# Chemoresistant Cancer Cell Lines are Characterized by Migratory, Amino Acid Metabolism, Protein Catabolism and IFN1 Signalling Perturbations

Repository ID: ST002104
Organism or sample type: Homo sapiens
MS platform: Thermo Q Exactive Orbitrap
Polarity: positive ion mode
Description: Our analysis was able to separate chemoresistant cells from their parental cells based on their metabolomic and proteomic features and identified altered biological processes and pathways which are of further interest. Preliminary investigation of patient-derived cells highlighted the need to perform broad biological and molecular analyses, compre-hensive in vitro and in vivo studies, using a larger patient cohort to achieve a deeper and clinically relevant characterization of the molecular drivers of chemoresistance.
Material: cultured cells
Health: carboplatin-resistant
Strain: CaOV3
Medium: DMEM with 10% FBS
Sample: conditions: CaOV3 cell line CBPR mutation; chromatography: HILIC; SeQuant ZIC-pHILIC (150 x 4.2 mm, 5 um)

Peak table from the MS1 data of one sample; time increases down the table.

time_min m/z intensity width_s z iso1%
10.81 235.050 3.7e6 14 - -
10.81 263.197 3.1e6 13 - -
10.81 223.033 2.8e6 14 - -
10.81 480.167 2.0e6 9 - -
10.81 115.076 1.6e6 18 - -
10.81 132.071 1.5e6 11 - -
10.81 174.131 1.0e6 11 - -
10.84 329.142 4.6e6 10 1 20
10.84 257.074 1.5e6 14 - -
10.85 311.965 1.5e6 9 - -
10.85 599.401 1.3e6 15 - -
10.87 120.090 5.2e6 14 - -
10.87 221.035 4.6e6 17 - -
10.87 118.098 4.4e6 15 - -
10.87 190.083 3.6e6 12 - -
10.87 118.051 3.0e6 9 - -
10.87 118.067 1.6e6 6 - -
10.87 344.031 9.9e5 10 - -
10.88 320.182 3.7e6 10 - -
10.88 282.030 2.0e6 11 - -
10.88 405.807 1.6e6 13 - -
10.88 504.328 1.2e6 12 - -
10.90 144.994 1.3e6 6 - -
10.91 343.190 3.5e6 24 - -
10.91 760.583 9.3e5 14 - -
10.93 180.116 2.6e6 13 - -
10.93 192.024 1.6e6 13 - -
10.93 223.108 1.3e6 14 - -
10.93 697.539 9.3e5 33 - -
10.93 172.061 8.9e5 11 - -
10.96 187.058 8.7e5 9 - -
10.97 455.349 1.8e6 32 - -
10.97 160.108 1.5e6 13 - -
10.97 281.820 1.4e6 61 - -
10.99 411.780 3.9e6 62 - -
10.99 145.001 1.2e6 5 - -
11.00 144.973 1.2e6 10 - -
11.00 144.967 9.5e5 8 - -
11.00 331.254 8.9e5 5 - -
11.02 415.777 4.6e6 57 - -
11.02 144.994 1.6e6 6 - -
11.02 288.254 1.1e6 28 - -
11.03 147.077 4.4e6 12 - -
11.03 129.066 2.4e6 12 - -
11.03 112.051 1.0e6 12 - -
11.05 150.008 2.9e6 5 - -
11.05 123.055 1.9e6 67 - -
11.05 184.073 1.9e6 33 - -
11.05 262.129 1.0e6 21 - -
11.05 951.152 9.3e5 5 - -
11.06 950.818 2.2e6 14 - -
11.06 453.845 1.9e6 45 - -
11.06 212.074 1.1e6 5 - -
11.06 407.159 1.0e6 9 - -
11.08 150.036 3.3e6 8 - -
11.08 258.109 2.8e6 12 - -
11.08 365.055 1.7e6 9 - -
11.08 214.100 1.4e6 43 - -
11.08 144.994 1.3e6 5 - -
11.08 150.030 1.2e6 9 - -
11.08 179.090 1.0e6 11 - -
11.09 205.082 1.7e6 15 - -
11.09 363.142 8.7e5 8 - -
11.11 102.055 4.1e6 14 - -
11.11 361.987 1.5e6 6 - -
11.11 191.085 1.3e6 11 - -
11.11 134.031 1.0e6 11 - -
11.11 144.962 1.0e6 19 - -
11.11 1069.918 8.9e5 13 - -
11.11 295.129 8.8e5 15 - -
11.12 171.113 4.3e6 58 - -
11.12 299.986 3.5e6 12 - -
11.12 343.937 2.9e6 16 - -
11.12 341.939 2.6e6 16 - -
11.12 138.049 2.5e6 11 - -
11.12 238.991 1.8e6 12 - -
11.12 172.040 1.8e6 15 - -
11.12 504.710 1.8e6 42 - -
11.12 950.708 1.5e6 12 - -
11.12 376.226 1.1e6 15 - -
11.12 345.935 8.9e5 15 - -
11.14 213.978 2.6e6 15 - -
11.14 194.118 2.4e6 55 - -
11.15 150.107 3.0e6 12 - -
11.15 149.134 9.3e5 12 - -
11.15 467.951 9.1e5 9 - -
11.17 188.128 3.7e6 15 - -
11.17 150.033 2.4e6 4 - -
11.17 254.010 1.8e6 14 - -
11.17 383.969 1.5e6 15 - -
11.17 339.979 1.3e6 10 - -
11.17 212.074 1.1e6 39 - -
11.17 256.008 9.7e5 19 - -
11.18 150.042 4.1e6 14 - -
11.18 150.085 1.3e6 15 - -
11.18 405.950 1.0e6 13 - -
11.20 196.097 1.6e6 14 - -
11.20 193.142 1.5e6 38 - -
11.20 327.847 8.8e5 45 - -
11.21 170.118 3.6e6 15 - -
11.21 417.775 1.9e6 44 - -
11.21 144.994 1.6e6 4 - -
11.21 128.071 1.5e6 43 - -
11.23 276.728 1.1e6 43 - -
11.23 150.105 1.1e6 7 - -
11.24 106.050 2.6e6 17 - -
11.24 950.929 2.4e6 5 - -
11.26 502.711 2.2e6 44 - -
11.26 1069.791 1.5e6 9 - -
11.26 500.713 1.1e6 43 - -
11.26 95.061 1.1e6 49 - -
11.26 285.817 1.0e6 39 - -
11.27 118.065 3.7e6 17 - -
11.27 187.108 2.1e6 20 - -
11.27 328.842 1.9e6 56 - -
11.27 439.008 1.6e6 17 - -
11.27 117.057 1.3e6 16 - -
11.27 855.940 1.3e6 10 - -
11.27 143.073 9.2e5 15 - -
11.27 106.086 9.0e5 57 - -
11.29 186.113 3.3e6 14 - -
11.29 409.187 2.8e6 13 1 32
11.29 416.185 2.6e6 15 - -
11.29 170.043 2.4e6 12 - -
11.29 115.054 9.6e5 18 - -
11.30 157.061 2.3e6 13 - -
11.30 308.046 1.8e6 17 - -
11.30 130.065 1.7e6 15 - -
11.30 855.836 1.0e6 8 - -
11.30 191.055 1.0e6 15 - -
11.32 289.054 5.3e6 15 1 13
11.32 146.060 3.8e6 17 - -
11.32 200.105 3.7e6 15 - -
11.32 141.114 1.6e6 64 - -
11.32 170.060 1.5e6 17 - -
11.32 147.978 1.1e6 26 - -
11.32 460.990 9.9e5 12 - -
11.34 144.081 4.1e6 16 1 12
11.34 159.092 3.4e6 16 - -
11.34 271.043 2.7e6 16 - -
11.34 132.081 2.6e6 16 - -
11.34 323.851 1.6e6 31 - -
11.35 355.025 2.3e6 19 - -
11.35 417.025 1.9e6 16 - -
11.35 120.102 1.1e6 74 - -
11.35 310.044 9.6e5 16 - -
11.37 217.125 1.1e6 15 - -
11.38 144.970 1.6e6 48 - -
11.38 173.137 1.2e6 15 - -
11.40 224.128 3.7e6 52 - -
11.40 205.137 1.2e6 14 - -
11.40 953.484 9.8e5 16 - -
11.41 186.076 3.3e6 15 - -
11.41 283.819 1.6e6 63 - -
11.41 144.963 1.4e6 8 - -
11.41 144.066 1.2e6 13 - -
11.41 1069.420 1.2e6 11 - -
11.41 426.187 1.1e6 14 - -
11.41 186.149 1.1e6 13 - -
11.41 205.065 1.0e6 8 - -
11.41 145.004 1.0e6 6 - -
11.43 236.917 3.2e6 44 - -
11.43 195.135 2.6e6 16 - -
11.43 194.048 1.6e6 33 - -
11.43 123.964 1.3e6 62 - -
11.43 341.764 1.3e6 17 - -
11.44 192.888 4.0e6 63 - -
11.44 168.066 2.9e6 25 - -
11.44 144.973 1.3e6 33 - -
11.44 370.013 1.1e6 26 - -
11.44 175.071 1.1e6 16 - -
11.44 950.597 9.3e5 19 - -
11.47 203.139 3.1e6 24 - -
11.47 227.114 1.8e6 18 - -
11.47 951.040 1.3e6 5 - -
11.47 155.054 1.2e6 11 - -
11.49 224.113 3.3e6 13 - -
11.49 464.335 1.0e6 15 - -
11.49 134.081 9.9e5 18 - -
11.50 194.886 3.6e6 67 - -
11.50 156.077 2.1e6 38 - -
11.50 325.849 1.9e6 57 - -
11.52 246.095 2.6e6 15 - -
11.52 112.087 2.3e6 65 - -
11.53 210.899 9.0e5 32 - -
11.55 416.160 1.3e6 12 - -
11.61 119.016 2.5e6 15 - -
11.61 162.113 1.3e6 18 - -
11.64 86.096 1.3e6 19 - -
11.65 136.043 1.3e6 13 - -
11.70 276.144 3.8e6 33 - -
11.70 270.135 1.5e6 9 - -
11.70 951.151 1.5e6 5 - -
11.71 158.118 1.1e6 34 - -
11.71 274.094 1.0e6 9 - -
11.73 275.091 2.9e6 10 1 16
11.74 235.081 5.1e6 33 - -
11.74 236.072 2.9e6 34 - -
11.74 170.080 1.4e6 10 - -
11.74 380.135 1.2e6 26 - -
11.79 249.157 4.9e6 28 - -
11.79 362.241 2.6e6 30 2 36
11.79 173.042 2.2e6 25 - -
11.79 187.108 2.1e6 16 - -
11.79 192.074 1.8e6 14 - -
11.79 144.102 1.3e6 14 - -
11.85 182.048 2.1e6 34 - -
11.86 267.059 3.4e6 12 - -
11.86 273.041 3.2e6 14 - -
11.86 217.068 1.4e6 16 - -
11.86 171.089 9.3e5 14 - -
11.88 402.117 2.3e6 24 - -
11.88 319.979 1.3e6 27 - -
11.88 275.039 1.3e6 15 - -
11.88 592.979 9.4e5 16 - -
11.88 404.036 9.2e5 18 - -
11.89 124.087 4.3e6 19 1 9
11.89 443.025 1.4e6 21 - -
11.89 508.997 1.3e6 17 - -
11.89 152.949 1.2e6 31 - -
11.91 192.033 3.6e6 28 - -
11.91 147.065 3.2e6 29 - -
11.91 486.940 3.2e6 26 - -
11.91 214.014 3.1e6 28 1 16
11.91 338.090 1.6e6 17 - -
11.91 361.973 1.3e6 14 - -
11.91 452.904 1.1e6 14 - -
11.91 363.971 9.8e5 14 - -
11.92 403.033 5.5e6 22 - -
11.92 800.885 1.7e6 25 - -
11.94 548.941 5.3e6 28 - -
11.94 129.055 3.9e6 29 - -
11.94 424.939 3.5e6 29 - -
11.94 275.011 2.4e6 28 - -
11.94 738.960 2.0e6 20 - -
11.94 508.922 1.6e6 25 - -
11.94 527.109 1.2e6 14 - -
11.94 822.941 1.1e6 16 - -
11.94 128.943 1.1e6 49 - -
11.95 358.968 5.4e6 28 1 11
11.95 487.015 3.9e6 21 1 19
11.95 632.923 3.6e6 26 - -
11.95 716.904 2.8e6 23 1 18
11.95 654.981 2.6e6 18 - -
11.95 570.997 2.5e6 23 - -
11.95 198.089 2.1e6 37 - -
11.95 465.033 2.0e6 20 - -
11.95 570.925 1.8e6 23 - -
11.95 654.904 1.7e6 23 - -
11.95 143.082 1.5e6 13 - -
11.95 593.055 1.0e6 15 - -
11.95 464.932 9.8e5 30 - -
11.97 232.056 2.3e6 29 - -
11.97 530.904 1.3e6 12 - -
11.97 549.016 9.1e5 18 - -
11.98 549.091 1.9e6 14 - -
11.98 738.886 1.2e6 26 - -
11.98 505.127 1.0e6 17 - -
12.00 571.072 1.1e6 20 - -
12.01 118.051 2.5e6 9 - -
12.01 822.867 1.0e6 24 - -
12.03 118.103 3.8e6 7 - -
12.03 140.068 1.9e6 15 - -
12.03 144.994 9.6e5 6 - -
12.04 771.981 1.5e6 11 - -
12.04 564.000 1.1e6 14 - -
12.06 352.072 3.8e6 11 1 21
12.06 118.054 3.8e6 9 - -
12.06 392.064 3.1e6 11 - -
12.06 520.037 2.6e6 11 - -
12.06 156.102 2.2e6 14 - -
12.06 414.072 1.9e6 14 - -
12.06 344.254 1.6e6 14 - -
12.06 542.019 1.4e6 9 - -
12.06 520.112 1.0e6 11 - -
12.06 710.057 9.7e5 9 - -
12.08 436.054 3.2e6 10 1 17
12.08 458.036 2.5e6 10 - -
12.08 688.002 1.8e6 12 - -
12.08 118.067 1.6e6 9 - -
12.08 296.079 1.4e6 11 - -
12.08 447.067 1.1e6 10 - -
12.08 626.000 9.6e5 14 - -
12.09 118.071 5.1e6 9 - -
12.09 119.084 4.4e6 14 - -
12.09 118.121 3.4e6 5 - -
12.09 604.021 2.5e6 12 - -
12.09 407.075 2.3e6 10 - -
12.09 118.738 1.2e6 8 - -
12.09 341.103 1.1e6 11 - -
12.09 117.441 1.0e6 14 - -
12.09 385.093 9.4e5 7 - -
12.11 479.943 3.1e6 14 - -
12.11 209.017 1.6e6 17 - -
12.11 513.040 1.1e6 13 - -
12.12 207.019 3.4e6 15 - -
12.12 330.015 3.3e6 14 - -
12.12 221.035 2.3e6 11 - -
12.12 491.058 1.7e6 9 - -
12.12 553.059 1.5e6 10 - -
12.12 318.061 1.2e6 10 - -
12.12 855.962 9.7e5 13 - -
12.12 223.033 9.1e5 17 - -
12.14 497.980 4.2e6 13 - -
12.14 329.174 3.5e6 13 - -
12.14 301.111 3.4e6 9 - -
12.14 159.113 3.4e6 15 - -
12.14 519.965 2.2e6 14 - -
12.14 352.172 2.2e6 10 - -
12.15 413.971 3.9e6 13 - -
12.15 687.924 2.5e6 11 - -
12.15 413.997 2.4e6 14 - -
12.15 637.041 1.9e6 12 - -
12.15 133.061 1.6e6 10 - -
12.15 939.870 1.3e6 13 - -
12.15 910.966 9.7e5 8 - -
12.15 585.907 8.9e5 12 - -
12.17 127.050 3.9e6 20 - -
12.17 665.944 3.5e6 14 - -
12.17 189.124 3.1e6 14 - -
12.17 457.961 1.8e6 14 - -
12.17 541.944 1.7e6 12 - -
12.17 721.022 1.2e6 11 - -
12.17 1085.851 9.7e5 10 - -
12.17 519.931 9.6e5 12 - -
12.18 603.944 2.7e6 14 - -
12.18 155.043 8.7e5 11 - -
12.20 749.925 2.7e6 11 - -
12.20 833.907 1.9e6 12 - -
12.20 771.906 1.9e6 13 - -
12.20 855.889 1.7e6 8 - -
12.20 625.925 1.1e6 10 - -
12.20 917.889 9.7e5 14 - -
12.20 203.054 8.8e5 9 - -
12.21 242.115 3.3e6 14 - -
12.21 691.386 1.1e6 10 - -
12.21 131.082 9.9e5 16 - -
12.21 709.906 9.9e5 12 - -
12.23 374.982 1.1e6 17 - -
12.23 1001.869 9.8e5 10 - -
12.26 649.395 9.7e5 10 - -
12.27 201.576 1.1e6 10 - -
12.29 144.102 2.8e6 11 - -
12.29 352.253 2.3e6 32 - -
12.29 549.869 8.9e5 7 - -
12.30 411.780 2.4e6 44 - -
12.30 281.821 9.3e5 17 - -
12.30 323.850 9.0e5 11 - -
12.32 415.777 3.3e6 35 - -
12.32 403.147 3.1e6 19 - -
12.32 116.106 2.3e6 5 - -
12.32 205.003 1.9e6 17 - -
12.32 194.118 1.9e6 39 - -
12.32 404.143 1.0e6 18 - -
12.33 116.053 3.6e6 13 - -
12.33 128.944 1.6e6 26 - -
12.35 156.985 1.3e6 76 - -
12.35 201.031 1.2e6 16 - -
12.35 116.049 1.1e6 9 - -
12.35 120.102 9.5e5 7 - -
12.35 528.888 8.7e5 14 - -
12.36 831.891 2.3e6 12 - -
12.36 307.952 2.1e6 14 - -
12.36 157.097 1.8e6 18 - -
12.36 539.928 1.0e6 14 - -
12.36 212.106 9.0e5 10 - -
12.38 305.991 4.9e6 14 - -
12.38 433.964 3.5e6 13 - -
12.38 309.950 1.8e6 15 - -
12.38 725.927 1.4e6 13 - -
12.39 116.103 5.5e6 7 - -
12.39 477.927 2.8e6 11 - -
12.39 411.956 2.7e6 12 - -
12.39 116.041 2.6e6 6 - -
12.39 601.928 2.5e6 12 - -
12.41 349.981 3.9e6 13 - -
12.41 663.929 3.5e6 12 - -
12.41 557.964 3.3e6 11 - -
12.41 747.909 3.1e6 15 - -
12.41 342.238 2.9e6 12 1 20
12.41 455.946 1.7e6 11 - -
12.41 244.017 1.6e6 10 - -
12.41 915.873 1.5e6 14 - -
12.41 246.030 1.4e6 16 - -
12.41 732.368 1.4e6 11 - -
12.41 297.080 1.3e6 8 - -
12.41 809.909 1.2e6 8 - -
12.41 583.891 9.6e5 6 - -
12.41 340.238 9.4e5 8 - -
12.41 785.349 8.8e5 5 - -
12.42 579.946 5.3e6 15 1 20
12.42 160.034 4.6e6 11 - -
12.42 327.158 4.0e6 13 - -
12.42 411.981 2.2e6 13 - -
12.42 517.947 1.9e6 12 - -
12.42 685.909 1.9e6 11 - -
12.42 641.944 1.4e6 11 - -
12.42 937.856 1.3e6 6 - -
12.42 999.855 1.1e6 8 - -
12.44 495.964 3.5e6 14 - -
